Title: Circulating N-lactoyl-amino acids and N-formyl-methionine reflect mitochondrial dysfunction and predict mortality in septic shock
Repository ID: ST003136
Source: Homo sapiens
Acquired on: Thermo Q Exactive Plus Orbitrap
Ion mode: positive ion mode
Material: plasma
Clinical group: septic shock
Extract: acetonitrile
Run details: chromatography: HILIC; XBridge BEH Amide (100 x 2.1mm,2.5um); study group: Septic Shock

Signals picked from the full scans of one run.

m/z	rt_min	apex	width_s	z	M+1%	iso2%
534.295	1.72	2.3e5	7	1	34	-
780.456	1.72	2.2e5	5	1	34	-
599.200	1.72	1.1e5	5	-	-	-
504.308	1.72	1.1e5	5	-	-	-
199.001	1.72	5.9e4	48	-	-	-
213.159	1.72	3.3e4	13	-	-	-
500.276	1.74	2.9e5	7	1	27	-
330.263	1.74	1.5e5	6	-	-	-
87.510	1.74	9.9e4	8	-	-	-
86.726	1.74	7.0e4	7	-	-	-
922.783	1.74	5.5e4	18	-	-	-
454.292	1.76	6.8e5	7	1	25	-
468.308	1.76	5.5e5	7	1	27	-
184.060	1.76	3.3e5	11	-	-	-
340.248	1.76	3.1e5	7	1	24	-
87.062	1.76	8.4e4	7	-	-	-
875.788	1.76	8.1e4	24	-	-	-
414.320	1.76	7.4e4	6	-	-	-
369.351	1.76	4.2e4	6	-	-	-
243.134	1.76	4.0e4	44	-	-	-
206.067	1.76	3.7e4	87	-	-	-
201.044	1.78	2.3e5	8	-	-	-
195.113	1.78	1.6e5	12	-	-	-
132.102	1.78	1.5e5	13	-	-	-
156.102	1.78	1.1e5	12	-	-	-
139.086	1.78	1.1e5	23	-	-	-
173.071	1.78	1.0e5	36	-	-	-
868.652	1.78	7.9e4	20	-	-	-
112.076	1.78	6.5e4	13	-	-	-
154.086	1.78	6.2e4	11	-	-	-
100.069	1.78	5.8e4	8	-	-	-
802.534	1.78	4.3e4	16	-	-	-
329.005	1.78	3.8e4	12	-	-	-
117.102	1.78	3.7e4	87	-	-	-
145.076	1.80	1.1e5	15	-	-	-
179.118	1.80	7.3e4	11	-	-	-
872.768	1.80	6.5e4	13	-	-	-
78.061	1.80	4.6e4	5	-	-	-
108.044	1.80	4.0e4	13	-	-	-
900.798	1.80	3.9e4	32	-	-	-
218.092	1.82	4.5e5	15	1	14	-
100.072	1.82	3.9e5	6	-	-	-
500.303	1.82	2.7e5	10	1	23	-
141.102	1.82	2.3e5	12	-	-	-
144.102	1.82	2.1e5	12	-	-	-
175.034	1.82	1.1e5	12	-	-	-
425.345	1.82	1.0e5	7	-	-	-
726.559	1.82	6.1e4	15	-	-	-
412.305	1.82	6.0e4	14	-	-	-
677.549	1.82	5.6e4	7	-	-	-
647.511	1.82	4.4e4	5	-	-	-
180.102	1.82	3.5e4	7	-	-	-
723.540	1.84	8.8e4	16	-	-	-
396.310	1.84	4.9e4	7	-	-	-
82.065	1.84	4.1e4	7	-	-	-
199.144	1.86	3.9e5	7	-	-	-
394.295	1.86	6.2e4	10	-	-	-
399.329	1.86	4.8e4	6	-	-	-
483.296	1.86	4.3e4	7	-	-	-
169.133	1.86	3.5e4	43	-	-	-
506.359	1.86	3.4e4	5	-	-	-
192.159	1.88	5.9e5	11	1	10	-
370.295	1.88	5.8e5	9	1	23	-
86.060	1.88	3.7e5	12	-	-	-
213.098	1.88	3.5e5	13	-	-	-
246.067	1.88	2.1e5	12	-	-	-
392.278	1.88	1.9e5	9	1	26	-
372.310	1.88	1.7e5	9	1	22	-
330.246	1.88	8.7e4	10	-	-	-
87.398	1.88	7.8e4	13	-	-	-
182.069	1.88	7.7e4	12	-	-	-
86.950	1.88	7.7e4	11	-	-	-
149.071	1.88	7.6e4	27	-	-	-
337.142	1.88	7.6e4	48	-	-	-
122.096	1.88	7.6e4	23	-	-	-
138.091	1.88	7.2e4	10	-	-	-
183.113	1.88	6.5e4	18	-	-	-
223.133	1.88	6.3e4	15	-	-	-
605.236	1.88	5.9e4	9	-	-	-
155.106	1.88	5.8e4	12	-	-	-
124.039	1.88	5.6e4	88	-	-	-
172.097	1.88	5.2e4	44	-	-	-
641.307	1.88	5.0e4	13	-	-	-
796.524	1.88	4.8e4	18	-	-	-
828.549	1.88	4.7e4	7	-	-	-
159.113	1.88	4.7e4	86	-	-	-
217.107	1.88	4.2e4	50	-	-	-
873.771	1.88	4.0e4	21	-	-	-
107.967	1.88	3.7e4	12	-	-	-
126.012	1.90	4.6e5	15	-	-	-
480.344	1.90	2.4e5	10	-	-	-
72.081	1.90	2.0e5	84	-	-	-
725.556	1.90	1.4e5	15	-	-	-
359.298	1.90	1.3e5	10	-	-	-
227.059	1.90	1.1e5	12	-	-	-
115.050	1.90	7.6e4	10	-	-	-
185.103	1.90	6.3e4	10	-	-	-
833.648	1.90	6.3e4	15	-	-	-
876.798	1.90	5.5e4	38	-	-	-
190.090	1.90	5.3e4	12	-	-	-
522.286	1.90	5.2e4	16	-	-	-
135.092	1.90	5.1e4	17	-	-	-
830.565	1.90	4.9e4	15	-	-	-
724.544	1.90	4.7e4	12	-	-	-
241.143	1.90	4.3e4	15	-	-	-
267.052	1.92	2.5e5	10	-	-	-
207.058	1.92	1.4e5	17	-	-	-
303.123	1.92	1.1e5	11	-	-	-
874.784	1.92	1.0e5	27	-	-	-
198.033	1.92	8.6e4	11	-	-	-
144.982	1.92	8.2e4	88	-	-	-
161.018	1.92	6.6e4	12	-	-	-
162.058	1.92	6.4e4	10	-	-	-
522.223	1.92	4.4e4	24	-	-	-
170.092	1.92	4.2e4	16	-	-	-
835.663	1.92	3.8e4	12	-	-	-
209.117	1.92	3.6e4	13	-	-	-
313.154	1.92	3.2e4	21	-	-	-
261.012	1.92	3.1e4	5	-	-	-
175.086	1.94	8.9e5	19	1	12	-
546.354	1.94	5.6e5	28	1	29	-
311.155	1.94	3.8e5	17	-	-	-
566.321	1.94	1.8e5	11	1	33	-
178.089	1.94	1.3e5	11	-	-	-
158.060	1.94	1.2e5	22	-	-	-
222.098	1.94	8.3e4	9	-	-	-
562.326	1.94	7.2e4	7	-	-	-
148.039	1.94	5.8e4	45	-	-	-
564.305	1.94	5.6e4	20	-	-	-
590.323	1.94	5.4e4	6	-	-	-
393.209	1.94	5.1e4	17	-	-	-
798.538	1.94	4.7e4	7	-	-	-
582.295	1.94	4.6e4	6	-	-	-
184.169	1.94	4.3e4	9	-	-	-
283.026	1.94	4.2e4	6	-	-	-
365.157	1.94	4.0e4	11	-	-	-
225.036	1.94	3.7e4	5	-	-	-
555.396	1.94	3.6e4	7	-	-	-
70.029	1.94	3.5e4	9	-	-	-
300.201	1.96	4.5e5	15	1	15	-
239.149	1.96	3.5e5	13	1	12	-
433.283	1.96	2.7e5	18	1	18	-
327.201	1.96	2.6e5	15	1	17	-
283.175	1.96	2.3e5	13	1	13	-
302.214	1.96	1.6e5	13	-	-	-
477.309	1.96	1.5e5	20	-	-	-
142.086	1.96	1.3e5	13	-	-	-
298.096	1.96	1.3e5	16	-	-	-
256.175	1.96	1.2e5	12	-	-	-
132.044	1.96	8.3e4	11	-	-	-
227.175	1.96	8.1e4	16	-	-	-
560.310	1.96	6.0e4	13	-	-	-
580.408	1.96	4.2e4	5	-	-	-
582.423	1.98	4.2e4	11	-	-	-
349.183	1.98	3.2e4	6	-	-	-
195.123	2.00	4.0e5	13	1	9	-
296.135	2.00	4.2e4	10	-	-	-
125.004	2.00	3.7e4	29	-	-	-
371.227	2.02	1.4e5	16	1	21	-
258.065	2.02	9.1e4	16	-	-	-
185.122	2.02	8.1e4	12	-	-	-
133.101	2.02	5.7e4	17	-	-	-
409.183	2.02	5.0e4	15	-	-	-
185.117	2.02	3.9e4	13	-	-	-
245.194	2.02	3.0e4	15	-	-	-
389.257	2.04	5.4e5	17	1	18	-
223.084	2.04	7.5e4	11	-	-	-
226.180	2.06	1.9e5	23	1	14	-
165.066	2.06	1.3e5	12	-	-	-
79.021	2.06	5.9e4	12	-	-	-
89.060	2.06	5.7e4	15	-	-	-
199.108	2.06	4.7e4	15	-	-	-
171.113	2.06	4.3e4	18	-	-	-
101.060	2.06	3.4e4	22	-	-	-
342.263	2.08	8.5e5	27	-	-	-
243.181	2.08	7.1e5	11	1	10	-
476.306	2.08	6.0e5	20	-	-	-
207.110	2.08	4.3e5	13	1	9	-
125.107	2.08	3.8e5	13	-	-	-
437.148	2.08	2.1e5	31	-	-	-
143.118	2.08	1.9e5	13	-	-	-
564.358	2.08	8.8e4	21	1	28	-
186.126	2.08	8.8e4	13	-	-	-
303.170	2.08	6.0e4	26	-	-	-
478.196	2.08	5.6e4	30	-	-	-
357.279	2.08	5.4e4	23	-	-	-
88.058	2.08	3.3e4	22	-	-	-
615.244	2.08	3.3e4	26	-	-	-
141.066	2.08	3.3e4	31	-	-	-
261.065	2.10	2.2e5	41	-	-	-
244.191	2.10	1.7e5	20	-	-	-
658.286	2.10	1.6e5	29	1	47	-
333.144	2.10	1.2e5	21	-	-	-
366.263	2.10	9.3e4	27	-	-	-
780.455	2.10	9.1e4	11	1	50	-
310.889	2.10	7.9e4	11	-	-	-
462.201	2.10	7.1e4	29	-	-	-
116.984	2.10	6.0e4	11	-	-	-
481.348	2.10	5.6e4	24	-	-	-
506.793	2.10	5.5e4	8	-	-	-
574.317	2.10	5.5e4	24	-	-	-
599.200	2.10	5.2e4	28	-	-	-
905.592	2.10	4.3e4	11	-	-	-
608.384	2.10	4.0e4	16	-	-	-
124.083	2.10	3.3e4	26	-	-	-
225.061	2.10	3.0e4	13	-	-	-
86.096	2.12	1.8e5	74	-	-	-
153.058	2.12	8.5e4	6	-	-	-
297.139	2.12	7.9e4	24	-	-	-
439.145	2.12	6.9e4	27	-	-	-
250.093	2.12	6.8e4	12	-	-	-
128.070	2.12	6.5e4	54	-	-	-
127.050	2.12	4.5e4	37	-	-	-
598.265	2.12	3.9e4	25	-	-	-
879.701	2.12	3.0e4	24	-	-	-
120.056	2.12	3.0e4	31	-	-	-
155.081	2.14	1.4e5	13	-	-	-
508.791	2.14	5.0e4	8	-	-	-
600.281	2.14	4.5e4	72	-	-	-
137.063	2.14	3.0e4	10	-	-	-
430.063	2.16	7.6e5	23	1	18	-
526.377	2.16	2.3e5	28	-	-	-
508.376	2.16	1.7e5	26	1	35	-
195.113	2.16	1.2e5	13	-	-	-
312.887	2.16	7.6e4	11	-	-	-
147.055	2.16	6.5e4	41	-	-	-
410.326	2.16	5.7e4	22	-	-	-
173.128	2.16	5.6e4	12	-	-	-
620.229	2.16	5.0e4	20	-	-	-
85.028	2.16	4.8e4	8	-	-	-
329.005	2.16	3.9e4	32	-	-	-
149.063	2.16	3.5e4	15	-	-	-
134.060	2.16	3.2e4	12	-	-	-
545.342	2.18	6.7e5	29	-	-	-
568.339	2.18	5.9e5	27	1	39	-
104.070	2.18	4.2e5	7	-	-	-
543.326	2.18	3.9e5	32	-	-	-
167.073	2.18	1.2e5	11	-	-	-
205.122	2.18	1.2e5	22	-	-	-
570.355	2.18	1.1e5	27	1	40	-
99.044	2.18	1.1e5	11	-	-	-
330.263	2.18	1.0e5	31	-	-	-
466.024	2.18	8.2e4	23	-	-	-
114.986	2.18	7.1e4	12	-	-	-
194.092	2.18	6.5e4	12	-	-	-
550.386	2.18	5.7e4	26	-	-	-
140.871	2.18	3.8e4	23	-	-	-
227.048	2.18	3.6e4	21	-	-	-
71.049	2.18	3.6e4	6	-	-	-
923.399	2.18	3.6e4	18	-	-	-
327.008	2.18	3.5e4	40	-	-	-
490.352	2.18	3.1e4	10	-	-	-
123.047	2.20	1.1e5	11	-	-	-
98.060	2.20	9.6e4	38	-	-	-
87.044	2.20	3.8e4	6	-	-	-
466.329	2.20	3.0e4	8	-	-	-
495.327	2.23	2.0e5	26	-	-	-
194.103	2.23	9.5e4	11	-	-	-
414.321	2.23	4.9e4	26	-	-	-
211.107	2.23	4.3e4	11	-	-	-
412.305	2.23	4.1e4	27	-	-	-
105.037	2.23	3.8e4	8	-	-	-
240.159	2.25	7.3e5	21	1	17	-
169.097	2.25	5.8e5	20	1	9	-
130.159	2.25	3.3e5	16	1	8	-
154.063	2.25	2.9e5	13	-	-	-
510.355	2.25	2.7e5	29	-	-	-
164.074	2.25	2.1e5	11	-	-	-
343.267	2.25	1.7e5	27	-	-	-
496.301	2.25	1.3e5	28	-	-	-
110.060	2.25	6.9e4	12	-	-	-
220.060	2.25	6.0e4	13	-	-	-
341.251	2.25	4.9e4	27	-	-	-
352.165	2.25	4.5e4	26	-	-	-
548.370	2.25	3.8e4	15	-	-	-
214.089	2.25	3.5e4	70	-	-	-
109.052	2.25	3.3e4	10	-	-	-
527.379	2.25	3.1e4	27	-	-	-
442.352	2.25	2.9e4	15	-	-	-
329.251	2.27	1.2e5	27	-	-	-
428.099	2.27	4.9e4	10	-	-	-
499.348	2.29	1.3e5	28	-	-	-
124.897	2.29	1.1e5	35	-	-	-
176.058	2.29	9.6e4	21	-	-	-
168.123	2.29	7.9e4	11	-	-	-
222.149	2.29	6.4e4	22	-	-	-
384.274	2.29	6.1e4	35	-	-	-
510.392	2.29	3.6e4	12	-	-	-
212.164	2.29	3.2e4	16	-	-	-
295.122	2.29	3.0e4	7	-	-	-
151.096	2.31	2.5e5	27	-	-	-
496.370	2.31	7.3e4	12	-	-	-
438.297	2.31	5.4e4	19	-	-	-
142.869	2.31	4.0e4	34	-	-	-
92.049	2.31	3.7e4	12	-	-	-
142.123	2.31	3.0e4	65	-	-	-
130.086	2.33	3.7e5	16	1	7	-
183.113	2.33	3.6e5	12	1	12	-
153.074	2.33	1.4e5	13	-	-	-
126.895	2.33	1.1e5	33	-	-	-
133.086	2.33	6.6e4	12	-	-	-
268.190	2.33	5.4e4	16	-	-	-
317.149	2.33	4.6e4	46	-	-	-
478.328	2.33	4.3e4	7	-	-	-
94.065	2.33	4.2e4	25	-	-	-
123.092	2.33	3.9e4	17	-	-	-
75.044	2.33	3.8e4	5	-	-	-
153.091	2.33	3.5e4	15	-	-	-
497.305	2.33	3.2e4	15	-	-	-
328.248	2.35	5.7e5	28	-	-	-
450.050	2.35	4.5e5	26	1	17	9
486.122	2.35	2.0e5	26	1	20	-
108.044	2.35	1.1e5	14	-	-	-
127.086	2.35	1.0e5	19	-	-	-
241.093	2.35	8.4e4	12	-	-	-
194.081	2.35	7.4e4	16	-	-	-
991.671	2.35	7.3e4	16	1	49	-
388.305	2.35	7.2e4	28	1	31	-
508.339	2.35	6.6e4	32	-	-	-
578.390	2.35	5.5e4	7	-	-	-
146.980	2.35	4.8e4	49	-	-	-
472.033	2.35	4.3e4	26	-	-	-
945.382	2.35	3.9e4	17	-	-	-
622.227	2.35	3.8e4	18	-	-	-
488.983	2.35	3.6e4	11	-	-	-
218.150	2.35	3.0e4	11	-	-	-
494.323	2.37	7.0e5	27	-	-	-
80.049	2.37	5.9e5	123	-	-	-
526.292	2.37	5.7e5	26	1	30	-
482.324	2.37	3.9e5	26	1	27	-
554.392	2.37	2.7e5	7	1	28	-
454.292	2.37	2.4e5	26	1	24	-
482.360	2.37	2.3e5	26	1	28	-
386.290	2.37	1.9e5	27	1	27	-
177.112	2.37	1.6e5	16	-	-	-
305.186	2.37	1.6e5	15	1	22	-
104.107	2.37	1.4e5	28	-	-	-
162.055	2.37	1.4e5	14	-	-	-
500.276	2.37	1.3e5	24	-	-	-
597.286	2.37	9.8e4	42	1	33	-
558.295	2.37	7.9e4	20	-	-	-
259.176	2.37	7.4e4	11	-	-	-
147.003	2.37	6.5e4	9	-	-	-
124.076	2.37	6.2e4	12	-	-	-
300.159	2.37	5.7e4	11	-	-	-
448.305	2.37	5.5e4	14	-	-	-
548.274	2.37	5.4e4	26	-	-	-
339.133	2.37	4.7e4	10	-	-	-
438.152	2.37	4.7e4	39	-	-	-
223.105	2.37	4.6e4	15	-	-	-
89.071	2.37	3.6e4	85	-	-	-
346.009	2.37	3.6e4	14	-	-	-
336.215	2.37	3.1e4	28	-	-	-
502.292	2.39	3.8e5	27	1	27	-
534.295	2.39	3.6e5	11	1	26	6
478.292	2.39	3.5e5	26	1	30	-
416.315	2.39	2.8e5	32	1	29	-
468.308	2.39	2.6e5	26	1	25	-
480.308	2.39	2.4e5	27	1	29	-
160.097	2.39	2.4e5	11	-	-	-
302.232	2.39	2.1e5	25	-	-	-
180.102	2.39	1.6e5	15	1	13	-
338.232	2.39	1.2e5	29	-	-	-
363.238	2.39	1.1e5	17	1	20	-
191.022	2.39	9.6e4	9	-	-	-
103.039	2.39	7.8e4	14	-	-	-
151.061	2.39	5.9e4	11	-	-	-
274.183	2.39	5.9e4	16	-	-	-
168.113	2.39	3.9e4	13	-	-	-
165.102	2.39	3.8e4	8	-	-	-
235.173	2.39	2.9e4	13	-	-	-
121.049	2.39	2.9e4	11	-	-	-
114.091	2.41	4.6e5	56	-	-	-
147.076	2.41	6.1e4	10	-	-	-
504.307	2.41	6.0e4	21	-	-	-
516.305	2.41	5.8e4	11	-	-	-
148.097	2.41	5.1e4	9	-	-	-
137.046	2.41	4.1e4	10	-	-	-
176.070	2.41	3.9e4	15	-	-	-
178.086	2.41	3.9e4	11	-	-	-
197.092	2.41	3.3e4	6	-	-	-
104.992	2.43	1.1e5	19	-	-	-
134.081	2.43	8.3e4	9	-	-	-
106.086	2.43	5.2e4	8	-	-	-
524.274	2.43	4.8e4	10	-	-	-
251.077	2.43	4.1e4	8	-	-	-
410.290	2.43	3.4e4	29	-	-	-
109.032	2.45	2.8e5	8	-	-	-
129.066	2.45	1.8e5	10	-	-	-
199.094	2.45	1.4e5	14	-	-	-
145.097	2.45	1.2e5	10	-	-	-
327.168	2.45	7.2e4	17	-	-	-
112.050	2.45	6.4e4	12	-	-	-
95.024	2.45	6.0e4	12	-	-	-
167.056	2.45	5.5e4	12	-	-	-
148.982	2.45	5.4e4	4	-	-	-
129.102	2.47	3.4e4	23	-	-	-
476.275	2.52	3.5e4	30	-	-	-
312.217	2.56	6.2e5	25	-	-	-
167.079	2.56	2.6e5	10	-	-	-
